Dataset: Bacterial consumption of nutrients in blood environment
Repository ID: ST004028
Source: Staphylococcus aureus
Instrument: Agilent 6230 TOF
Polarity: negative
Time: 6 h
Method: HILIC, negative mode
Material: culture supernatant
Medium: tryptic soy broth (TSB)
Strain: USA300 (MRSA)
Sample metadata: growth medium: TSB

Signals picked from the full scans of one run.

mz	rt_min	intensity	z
177.039	1.28	1.9e5	-
136.862	1.28	1.7e5	-
147.029	1.28	1.4e5	-
243.967	1.28	9.4e4	1
213.015	1.28	6.4e4	-
257.033	1.28	5.3e4	-
188.049	1.29	2.2e5	-
147.063	1.29	1.4e5	1
185.041	1.29	5.9e4	-
187.041	1.31	2.3e6	-
186.044	1.31	6.0e5	-
119.034	1.31	4.6e5	1
218.066	1.31	1.7e5	-
183.041	1.31	6.4e4	-
189.046	1.31	5.7e4	-
188.951	1.33	1.3e5	-
774.329	1.38	5.4e4	-
369.044	1.49	5.9e4	-
204.049	1.49	5.7e4	-
433.087	1.49	5.4e4	-
646.258	1.51	2.1e5	1
215.065	1.51	1.2e5	-
390.177	1.51	1.1e5	-
248.075	1.51	9.0e4	-
672.237	1.51	6.3e4	-
443.177	1.53	4.3e5	1
404.146	1.53	2.1e5	-
271.990	1.53	2.0e5	-
376.163	1.53	2.0e5	-
311.079	1.53	1.7e5	1
238.985	1.53	1.0e5	-
590.226	1.53	7.1e4	-
299.037	1.53	6.0e4	-
370.161	1.54	3.3e6	1
483.245	1.54	2.1e6	-
469.230	1.54	1.5e6	1
277.095	1.54	9.4e5	1
241.118	1.54	6.4e5	1
501.202	1.54	5.2e5	-
355.064	1.54	5.1e5	-
582.313	1.54	4.7e5	-
166.965	1.54	4.2e5	1
168.980	1.54	2.2e5	-
568.297	1.54	1.9e5	-
550.224	1.54	1.1e5	-
184.975	1.54	9.9e4	-
377.157	1.54	9.9e4	-
420.142	1.54	7.3e4	-
476.153	1.54	6.4e4	-
340.098	1.54	6.4e4	-
451.155	1.54	6.4e4	-
160.060	1.54	5.7e4	-
685.303	1.54	5.6e4	-
257.077	1.56	8.0e6	1
128.034	1.56	5.9e6	1
164.011	1.56	2.8e6	-
112.936	1.56	1.1e6	-
166.008	1.56	9.3e5	-
388.119	1.56	5.6e5	-
223.044	1.56	4.1e5	-
242.026	1.56	1.9e5	-
275.088	1.56	1.7e5	-
174.039	1.56	1.6e5	-
114.932	1.56	1.1e5	-
144.029	1.56	1.0e5	-
598.271	1.56	9.5e4	-
136.990	1.56	7.2e4	-
356.146	1.58	2.9e6	1
209.029	1.58	2.8e6	1
455.214	1.58	2.2e6	1
226.011	1.58	1.3e6	-
487.186	1.58	1.1e6	1
227.102	1.58	7.9e5	1
499.204	1.58	3.6e5	1
357.053	1.58	2.7e5	-
295.051	1.58	2.3e5	1
554.283	1.58	1.6e5	-
584.257	1.58	1.5e5	-
374.155	1.58	1.1e5	1
427.182	1.58	8.2e4	-
586.255	1.58	8.1e4	-
473.156	1.58	7.3e4	-
441.200	1.58	6.2e4	-
405.150	1.58	6.1e4	-
407.164	1.58	6.0e4	-
536.207	1.58	5.4e4	-
163.059	1.58	5.3e4	-
263.079	1.59	1.5e6	1
325.080	1.59	1.3e6	1
135.029	1.59	5.8e5	-
341.047	1.59	5.8e5	1
146.044	1.59	2.2e5	-
149.044	1.59	2.0e5	1
540.266	1.59	1.2e5	-
468.137	1.59	1.1e5	-
365.103	1.59	9.6e4	1
182.021	1.59	9.3e4	-
362.147	1.59	9.0e4	-
424.146	1.59	8.3e4	-
463.161	1.59	8.1e4	1
